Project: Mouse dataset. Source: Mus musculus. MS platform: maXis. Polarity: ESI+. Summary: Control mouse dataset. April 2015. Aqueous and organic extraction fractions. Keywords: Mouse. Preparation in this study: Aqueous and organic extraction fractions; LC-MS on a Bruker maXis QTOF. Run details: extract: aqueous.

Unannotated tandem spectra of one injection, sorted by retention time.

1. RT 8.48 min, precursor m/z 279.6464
mass/charge = 240.099 240.031 237.079 236.981 228.978 216.982 210.970 199.973 198.965 192.956 184.073 180.957 166.062 163.962 162.947 154.941 150.040 139.027 136.930 135.924 131.002 125.001 118.920 112.989 112.015 104.106 102.924 86.098
relative abundance = 12 9 9 11 7 10 17 8 21 26 100 47 9 8 23 19 10 9 43 9 8 44 25 42 7 40 8 9

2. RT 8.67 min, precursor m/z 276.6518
mass/charge = 258.035 240.102 237.991 236.982 222.009 216.972 210.966 208.003 198.967 196.923 194.929 192.958 184.073 180.956 179.924 166.063 165.029 163.013 162.946 158.043 154.943 149.038 136.931 130.951 130.021 125.001 112.990 104.109
relative abundance = 10 10 11 10 10 10 19 12 31 10 10 27 100 17 11 23 10 17 56 14 23 11 48 10 11 37 28 27

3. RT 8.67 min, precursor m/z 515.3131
mass/charge = 515.314 486.273 485.775 480.334 479.332 478.328 478.258 475.213 460.249 459.247 449.196 431.185 415.220 359.181 316.951 314.275 313.273 240.099 198.967 184.073 180.956 162.946 146.981 104.107
relative abundance = 5 3 5 2 4 13 3 2 9 100 3 2 2 2 3 4 27 6 2 9 3 6 16 43

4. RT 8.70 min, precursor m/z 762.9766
mass/charge = 762.975 658.266 643.402 614.244 534.298 520.338 519.324 518.318 516.310 515.813 515.312 496.339 486.776 486.278 485.775 479.334 478.325 478.257 476.774 460.255 459.247 449.199 313.272 240.100 184.074 146.983 105.111 104.107
relative abundance = 15 5 4 4 6 4 15 38 9 14 46 18 4 7 11 12 22 5 4 11 58 4 15 7 23 5 6 100

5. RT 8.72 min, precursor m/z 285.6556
mass/charge = 254.995 240.030 236.980 228.975 226.012 216.980 210.968 207.980 198.966 192.956 185.074 184.072 181.024 180.957 172.950 167.042 166.062 163.017 162.947 154.941 139.031 136.931 135.924 131.002 125.000 118.920 112.991 104.108
relative abundance = 8 13 11 8 7 10 26 6 17 21 6 100 9 38 10 11 10 6 45 38 11 59 9 6 24 24 42 43

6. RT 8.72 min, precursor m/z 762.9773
mass/charge = 762.973 659.300 555.172 524.270 519.319 518.319 516.332 515.810 515.314 497.333 496.338 486.278 485.780 478.329 477.272 475.211 460.249 459.247 359.179 313.269 295.146 240.098 212.043 198.093 184.074 136.075 105.110 104.107
relative abundance = 24 7 15 7 22 61 11 29 42 11 24 7 20 8 9 7 10 49 7 30 8 7 10 8 31 9 17 100

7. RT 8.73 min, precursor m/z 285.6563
mass/charge = 240.100 240.030 228.980 226.009 216.982 210.965 198.967 195.938 192.957 184.073 181.963 181.029 180.956 172.951 167.059 166.062 163.951 163.014 162.945 154.942 136.931 135.922 130.999 130.021 125.000 118.918 112.991 104.107
relative abundance = 10 10 7 7 7 23 19 6 19 100 11 7 37 9 8 6 7 7 49 17 44 15 9 5 16 19 39 26

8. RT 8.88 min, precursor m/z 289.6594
mass/charge = 269.005 261.009 257.998 240.098 237.992 214.938 211.932 210.970 206.931 204.988 196.925 192.957 188.926 184.073 180.956 172.955 170.915 166.058 163.952 163.007 162.947 146.972 139.033 136.930 125.000 118.921 112.991 104.107
relative abundance = 25 18 18 16 38 19 17 26 22 16 25 38 25 100 17 14 16 14 15 16 49 21 23 45 41 40 36 39

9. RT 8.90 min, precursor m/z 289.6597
mass/charge = 282.015 259.006 258.003 256.015 252.955 237.996 232.955 222.950 210.969 198.967 192.956 184.073 180.914 178.983 166.058 162.948 162.895 154.941 144.996 139.031 136.930 135.920 130.998 124.998 118.919 112.992 104.106 102.090
relative abundance = 26 13 15 20 19 49 14 17 22 14 13 100 14 12 14 20 12 20 16 16 75 16 15 38 12 25 43 13

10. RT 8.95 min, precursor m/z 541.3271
mass/charge = 522.354 512.295 511.796 505.370 504.347 486.267 485.261 475.211 457.203 451.743 441.234 357.227 340.294 339.289 339.217 304.944 258.043 240.099 184.073 180.962 176.989 162.946 146.982 125.003 107.084 105.110 104.108
relative abundance = 3 3 3 2 8 11 100 6 3 3 6 2 3 17 2 2 2 3 13 2 3 6 21 3 2 2 27

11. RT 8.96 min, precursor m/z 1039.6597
mass/charge = 1039.659 839.798 836.278 745.336 741.402 608.325 568.517 564.032 546.370 546.337 545.343 544.332 523.364 522.352 519.322 518.321 496.349 486.268 485.263 459.248 437.193 279.774 271.173 253.118 141.118 129.103 120.085 104.107
relative abundance = 34 13 13 12 13 15 13 14 14 17 52 67 13 63 35 100 12 13 64 49 14 14 13 12 13 14 18 53

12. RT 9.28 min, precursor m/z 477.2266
mass/charge = 475.303 451.058 411.236 408.939 379.865 376.927 340.293 339.289 336.228 328.103 323.215 308.297 306.241 302.100 276.985 268.978 260.986 240.105 236.097 212.006 210.966 184.071 179.972 171.003 170.980 138.129 136.932 109.100
relative abundance = 17 12 14 13 13 13 12 100 13 13 16 19 12 13 12 15 12 43 13 14 16 24 13 11 13 14 12 13

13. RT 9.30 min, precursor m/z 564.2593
mass/charge = 564.253 534.247 496.237 495.238 479.241 478.226 477.336 477.226 471.566 469.237 468.216 460.224 459.727 459.216 421.204 343.312 341.297 335.094 298.940 283.931 268.032 237.132 228.976 216.975 210.967 184.073 154.944 136.929
relative abundance = 19 24 18 16 14 36 17 100 14 13 36 24 18 64 16 13 14 14 12 12 13 14 18 12 31 45 13 20

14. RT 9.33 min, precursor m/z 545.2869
mass/charge = 534.256 530.356 496.244 495.237 487.280 486.266 485.261 478.232 477.228 461.263 460.219 459.219 443.261 382.973 354.304 342.305 341.302 339.283 308.939 216.983 210.969 208.000 192.957 184.073 154.939 146.981 136.928 104.106
relative abundance = 8 8 9 18 27 15 34 19 41 39 7 27 23 9 8 17 100 10 8 7 8 13 8 68 14 50 12 21

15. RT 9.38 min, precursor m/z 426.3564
mass/charge = 426.357 424.260 381.193 367.281 365.078 360.238 344.208 342.099 324.329 300.135 292.121 288.104 284.185 243.956 225.007 214.893 210.968 197.977 193.976 184.075 177.161 149.132 146.057 144.101 139.165 133.967 104.115 95.084
relative abundance = 100 17 12 19 15 13 12 12 18 12 12 12 13 12 12 13 21 13 14 13 16 26 12 15 14 15 14 14

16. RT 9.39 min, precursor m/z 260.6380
mass/charge = 249.172 230.954 227.033 210.968 208.931 208.862 202.103 196.971 194.972 192.958 190.960 189.013 186.029 184.986 177.105 174.941 172.951 166.094 162.944 161.964 158.930 154.941 136.932 130.996 118.920 112.996 98.965 91.003
relative abundance = 11 9 8 14 9 11 10 10 11 22 9 9 9 9 11 14 17 10 11 15 9 38 100 19 75 10 9 8

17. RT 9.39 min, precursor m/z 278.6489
mass/charge = 228.976 223.095 222.026 210.972 207.074 198.971 198.939 192.956 184.073 181.061 180.957 176.951 174.945 173.136 172.951 172.061 166.064 162.946 154.942 149.022 136.931 124.998 124.014 118.922 112.989 111.098 104.111 76.088
relative abundance = 8 7 8 23 8 10 7 44 22 7 11 10 7 8 24 7 7 13 54 11 100 11 7 35 13 8 7 7

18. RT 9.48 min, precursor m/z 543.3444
mass/charge = 534.249 524.370 507.365 506.364 503.795 496.235 495.237 488.280 487.278 485.264 478.226 477.285 477.223 465.226 460.219 459.219 443.264 443.237 342.304 341.304 259.121 240.097 210.969 192.958 184.073 146.981 136.929 104.107
relative abundance = 8 6 5 5 5 6 13 13 100 6 4 4 15 5 5 10 6 5 6 30 5 6 5 7 24 18 4 43

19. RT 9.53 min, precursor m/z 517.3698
mass/charge = 517.371 501.123 497.259 485.958 477.054 459.246 445.215 434.048 423.015 400.085 357.058 348.223 343.345 338.960 334.169 323.226 313.130 309.007 293.927 259.025 250.897 248.924 247.184 230.060 220.874 205.054 184.070 175.053
relative abundance = 100 7 8 8 8 11 9 7 8 8 7 7 7 8 9 7 8 8 9 9 7 8 8 7 7 9 13 7

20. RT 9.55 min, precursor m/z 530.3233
mass/charge = 530.329 488.288 487.276 477.245 469.279 455.478 450.129 423.269 396.887 367.318 355.304 354.297 344.319 343.310 342.308 341.304 328.939 267.183 265.964 249.263 221.226 208.879 173.018 155.011 120.966 100.991 98.982 95.105
relative abundance = 13 16 44 16 18 13 13 13 12 18 34 15 18 22 100 35 13 15 14 13 13 12 12 31 12 11 17 12

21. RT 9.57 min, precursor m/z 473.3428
mass/charge = 473.343 461.158 438.062 431.406 428.052 427.221 416.012 407.973 404.928 393.958 387.992 376.714 352.959 352.170 346.153 345.143 339.421 334.031 331.848 330.067 322.096 322.057 292.288 277.008 274.945 227.973 214.957 143.993
relative abundance = 100 10 9 8 9 9 10 8 8 8 9 10 9 10 11 8 9 8 8 10 8 12 9 8 10 9 9 8

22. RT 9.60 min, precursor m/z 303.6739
mass/charge = 270.014 268.926 267.964 260.045 255.993 242.225 228.975 214.989 210.966 208.982 208.908 198.969 196.981 192.956 184.074 179.100 163.015 162.946 158.929 154.940 138.949 136.931 131.002 125.005 118.921 112.992 104.110 98.987
relative abundance = 10 10 11 10 14 10 31 16 44 11 11 13 10 34 33 9 13 20 10 38 11 100 14 10 28 20 9 9

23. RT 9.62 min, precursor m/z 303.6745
mass/charge = 284.034 261.121 256.021 251.976 244.887 240.100 228.979 225.991 224.008 220.995 210.967 193.968 192.958 190.000 184.072 180.953 172.952 166.059 162.950 158.040 154.942 140.984 139.036 136.953 136.931 118.920 104.109 88.887
relative abundance = 14 13 14 13 13 13 34 11 11 13 47 12 42 14 31 20 17 11 27 12 51 11 11 15 100 61 19 13

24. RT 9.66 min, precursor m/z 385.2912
mass/charge = 385.292 365.238 359.665 336.089 330.035 324.322 321.821 311.944 311.084 303.669 295.906 295.204 292.067 284.924 282.885 276.075 271.134 254.878 223.009 221.759 210.098 193.937 192.886 167.039 161.960 137.009 136.927 111.979
relative abundance = 100 9 9 8 9 17 9 9 8 9 9 11 11 10 8 15 9 13 9 9 8 11 11 9 9 9 10 11

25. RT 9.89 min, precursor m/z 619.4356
mass/charge = 619.438 558.999 558.017 541.019 540.006 518.021 477.991 477.000 475.997 456.999 455.988 415.972 413.977 393.974 376.306 373.965 371.967 351.955 343.843 331.954 290.940 290.009 289.857 269.927 250.979 219.144 184.069 125.995
relative abundance = 66 10 32 8 100 8 39 9 20 8 28 16 32 24 11 17 11 19 8 9 9 12 8 15 8 7 10 10

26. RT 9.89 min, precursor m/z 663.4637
mass/charge = 663.465 622.763 622.055 622.019 574.221 571.434 570.331 564.141 557.984 549.018 540.295 540.030 534.178 533.052 533.001 512.814 503.393 482.031 464.278 405.032 402.231 401.842 362.138 354.187 325.215 307.674 199.028 187.092
relative abundance = 100 9 11 25 9 10 10 9 9 11 10 11 9 9 10 9 9 9 10 10 11 10 8 10 8 9 10 8

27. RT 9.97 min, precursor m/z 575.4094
mass/charge = 575.412 568.635 552.011 522.900 513.279 504.193 490.994 452.213 411.183 406.340 398.859 393.320 382.173 366.967 365.014 363.183 356.693 353.396 328.918 313.283 301.858 291.166 243.981 184.073 176.859 173.018 104.107 88.035
relative abundance = 100 11 10 10 10 9 9 9 9 10 9 10 9 13 11 10 10 9 9 12 10 11 11 61 10 9 9 9

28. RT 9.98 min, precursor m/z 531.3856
mass/charge = 531.385 452.954 446.854 445.908 427.686 423.986 421.735 405.397 396.185 392.896 374.947 366.799 360.424 345.772 343.309 341.290 337.039 326.871 322.933 302.969 280.077 276.766 269.053 205.060 195.000 184.072 135.006 123.116
relative abundance = 100 9 7 8 7 8 8 7 8 10 9 7 8 10 8 7 7 8 8 8 7 7 8 7 7 7 7 7

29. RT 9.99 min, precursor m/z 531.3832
mass/charge = 531.383 501.426 447.291 441.100 439.755 427.801 393.034 364.352 354.655 349.185 344.146 343.306 342.305 340.904 326.947 321.093 305.882 302.956 297.057 251.970 220.989 197.012 193.993 175.153 136.930 133.972 131.001 124.005
relative abundance = 100 9 8 8 8 8 9 8 8 9 8 12 13 8 8 8 8 8 8 8 9 8 8 8 8 8 8 8

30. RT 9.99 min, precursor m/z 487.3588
mass/charge = 487.361 445.288 430.952 423.855 421.200 398.140 387.103 385.155 372.915 359.865 359.212 339.927 313.268 298.978 296.087 282.912 279.095 275.301 263.101 258.107 242.848 236.920 229.119 217.002 161.024 148.996 117.953 98.983
relative abundance = 100 10 8 8 11 8 9 8 9 10 8 9 10 10 8 8 8 9 8 8 8 9 9 9 10 9 8 8

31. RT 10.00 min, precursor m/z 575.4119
mass/charge = 575.407 556.945 490.245 483.845 464.312 453.996 451.244 434.857 418.048 413.883 399.126 394.412 390.375 384.390 339.212 332.901 326.864 325.376 309.923 303.950 300.939 276.998 231.054 225.934 184.072 161.042 125.000 104.108
relative abundance = 100 8 8 8 9 10 9 9 10 9 9 9 8 9 11 9 9 8 9 10 10 9 9 9 42 9 8 30

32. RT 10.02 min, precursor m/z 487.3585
mass/charge = 487.358 437.896 433.124 429.475 416.751 392.908 386.054 379.424 367.055 347.989 339.066 326.404 321.218 306.840 303.985 288.963 282.012 272.009 238.925 236.899 232.928 224.858 206.001 186.989 164.983 144.955 137.130 131.019
relative abundance = 100 8 8 8 8 8 9 8 9 9 10 11 9 7 8 8 10 8 7 7 8 10 9 9 8 9 8 8

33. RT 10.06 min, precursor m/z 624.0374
mass/charge = 624.040 622.029 559.022 558.017 541.011 540.006 477.990 475.995 455.987 415.972 413.973 393.970 351.954
relative abundance = 3 100 2 8 2 17 4 5 3 5 3 3 2

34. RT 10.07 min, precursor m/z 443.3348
mass/charge = 443.332 441.306 439.472 423.167 390.356 367.807 354.987 347.095 343.987 342.871 342.085 337.212 319.210 316.967 315.848 312.138 288.943 277.138 276.899 252.944 242.876 236.924 226.950 219.843 210.970 197.051 165.022 164.914
relative abundance = 100 14 15 15 12 12 11 11 10 12 12 14 10 14 12 11 14 11 10 17 10 12 12 11 11 11 12 10

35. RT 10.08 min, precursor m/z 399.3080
mass/charge = 399.308 396.947 395.958 391.017 359.963 337.206 335.000 332.219 315.951 300.025 282.953 271.924 264.814 262.987 237.942 233.049 225.889 213.900 206.939 200.931 199.911 185.029 184.999 163.014 157.006 136.934 130.996 112.992
relative abundance = 100 12 12 13 13 22 12 13 12 12 12 20 12 16 14 13 12 13 14 14 12 13 12 14 15 14 13 13

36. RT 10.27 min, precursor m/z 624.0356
mass/charge = 624.040 622.029 558.019 541.010 540.008 478.984 477.989 475.994 455.990 413.980 393.969 354.948 270.977
relative abundance = 4 100 6 4 12 2 5 4 3 2 4 2 2

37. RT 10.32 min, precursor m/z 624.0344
mass/charge = 624.035 622.029 558.018 541.009 540.003 477.988 475.991 455.991 415.966 413.974 393.967 391.976 351.962 331.953
relative abundance = 5 100 5 2 13 6 3 2 3 2 3 2 3 2

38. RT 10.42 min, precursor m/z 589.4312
mass/charge = 589.431 567.853 562.818 543.056 531.207 523.210 511.625 482.018 472.665 460.525 458.993 456.834 450.117 447.654 442.025 433.937 418.309 414.934 389.107 385.171 341.180 336.889 329.984 323.932 231.948 226.090 154.936 114.099
relative abundance = 100 10 11 12 11 11 11 13 12 11 11 10 15 14 10 11 11 11 11 10 13 11 11 10 13 12 10 11

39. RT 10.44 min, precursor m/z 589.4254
mass/charge = 589.424 548.481 545.247 526.150 519.619 518.767 478.846 475.503 462.941 462.102 453.538 434.898 428.893 421.486 392.813 389.063 383.368 347.032 341.178 335.043 317.183 278.943 264.007 190.813 187.002 149.009 143.984 70.075
relative abundance = 100 9 10 8 8 9 9 8 9 11 10 9 9 9 8 10 9 13 10 8 14 9 8 10 8 9 9 9

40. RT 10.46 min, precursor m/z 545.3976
mass/charge = 545.400 509.363 506.940 477.493 464.076 463.048 461.259 438.054 437.671 415.748 403.751 392.191 368.968 363.252 341.177 335.188 334.067 334.024 317.176 306.238 288.027 268.101 248.921 241.031 240.022 214.121 189.003 135.003
relative abundance = 100 8 10 8 8 8 15 9 10 9 10 9 8 8 10 12 10 10 11 8 8 10 8 8 8 8 8 8

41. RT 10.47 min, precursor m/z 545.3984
mass/charge = 545.398 525.132 493.997 491.193 484.844 473.227 462.243 461.264 451.028 396.906 394.291 390.029 387.875 348.940 341.169 335.161 317.177 310.165 310.017 302.962 280.014 268.036 266.965 248.042 207.999 191.005 186.967 136.930
relative abundance = 100 9 7 7 10 7 8 14 7 8 7 10 9 8 8 9 9 8 9 7 8 7 7 8 21 8 8 8

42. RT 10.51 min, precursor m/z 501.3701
mass/charge = 501.368 490.721 459.214 400.049 400.021 375.198 372.977 370.061 362.887 361.789 358.869 351.185 327.408 308.904 286.886 282.966 262.954 258.987 238.960 227.099 201.987 197.907 171.926 162.048 161.006 146.996 131.003 130.050
relative abundance = 100 9 7 8 8 7 7 9 7 7 7 7 7 9 9 9 7 7 9 7 7 9 7 7 7 7 7 7

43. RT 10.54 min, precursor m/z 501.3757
mass/charge = 501.374 483.141 476.110 444.446 437.513 436.043 414.106 401.244 397.085 385.077 381.465 372.815 366.903 343.205 341.176 339.225 333.995 316.867 313.207 280.874 248.914 236.868 225.037 216.003 209.072 191.203 181.025 131.001
relative abundance = 100 10 10 10 9 11 9 12 10 9 10 11 11 9 12 9 10 9 10 10 9 10 10 11 10 10 12 10

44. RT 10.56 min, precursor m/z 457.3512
mass/charge = 457.345 410.885 404.127 402.066 353.958 330.194 324.236 321.206 319.191 316.991 314.000 303.014 294.965 273.163 266.949 256.935 246.984 244.096 229.041 210.970 200.026 197.012 195.916 194.975 172.937 167.039 137.151 110.974
relative abundance = 100 13 14 12 13 12 13 13 12 13 13 12 13 13 12 16 13 15 15 12 12 13 13 16 14 13 12 13

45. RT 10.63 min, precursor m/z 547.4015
mass/charge = 545.405 544.996 479.156 471.070 462.269 459.146 422.222 414.662 414.146 350.947 349.907 342.305 341.298 333.181 329.199 321.037 312.194 311.186 311.105 302.907 295.187 294.184 293.180 240.102 196.954 196.013 136.962 123.123
relative abundance = 33 9 12 9 15 10 9 10 10 10 9 9 12 9 42 9 30 100 10 10 14 18 92 9 12 10 9 11

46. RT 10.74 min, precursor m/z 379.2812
mass/charge = 377.244 339.222 331.816 331.219 329.196 313.189 312.195 311.186 301.997 300.199 299.190 296.207 295.189 294.182 293.177 269.890 268.923 237.104 222.926 218.044 214.905 209.072 196.926 187.076 173.016 166.849 165.971 164.937
relative abundance = 12 12 12 16 31 17 18 100 14 12 13 14 24 29 60 12 13 12 12 12 12 20 13 12 12 13 12 14

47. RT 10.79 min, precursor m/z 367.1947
mass/charge = 367.194 313.154 311.129 299.180 281.183 259.101 253.122 249.080 237.079 229.077 217.057 209.049 208.046 197.049 191.038 177.058 177.026 173.063 151.006 147.115 146.055 141.968 135.047 131.083 119.018 111.981 97.967 55.962
relative abundance = 100 5 7 4 5 4 4 10 6 4 4 4 4 5 10 5 4 7 5 4 4 4 5 4 5 5 8 4

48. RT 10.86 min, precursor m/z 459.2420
mass/charge = 457.358 457.322 456.406 419.095 409.217 385.213 368.195 367.195 365.010 354.159 343.202 341.184 299.674 291.068 278.122 266.107 265.050 261.916 261.083 258.098 246.991 233.128 229.095 217.087 207.143 190.008 136.930 133.098
relative abundance = 10 17 14 9 9 11 21 100 10 19 18 10 11 10 10 10 11 9 11 9 11 9 13 9 10 10 9 9

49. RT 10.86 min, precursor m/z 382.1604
mass/charge = 361.208 344.195 343.190 311.192 293.180 272.903 238.028 222.098 205.068 205.020 198.993 189.023 189.001 187.070 182.995 176.994 176.098 171.118 171.033 170.994 169.016 164.995 161.134 154.964 152.996 148.960 140.979 53.941
relative abundance = 28 39 100 25 16 12 14 13 14 19 15 16 19 17 13 18 12 13 15 17 27 19 13 19 17 13 13 12

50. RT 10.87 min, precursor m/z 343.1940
mass/charge = 343.193 337.202 327.218 321.228 319.194 303.225 253.143 253.121 246.097 221.040 211.103 211.060 210.056 197.052 193.052 189.089 187.147 175.145 171.032 167.035 165.025 147.111 145.029 135.124 131.089 119.014 111.086 105.004
relative abundance = 100 17 6 8 14 6 6 5 5 7 5 5 5 5 10 6 5 5 10 9 7 7 6 5 5 8 5 10

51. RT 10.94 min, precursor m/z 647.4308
mass/charge = 647.421 645.416 630.443 629.446 627.453 571.344 385.208 369.202 368.196 367.195 366.696 363.246 363.215 362.207 361.204 351.213 347.192 346.225 345.197 344.198 343.193 337.198 328.222 327.217 325.198 165.021 133.101 121.104
relative abundance = 3 4 2 11 2 2 6 7 22 69 2 2 3 5 23 3 2 3 5 29 100 3 4 7 3 3 2 4
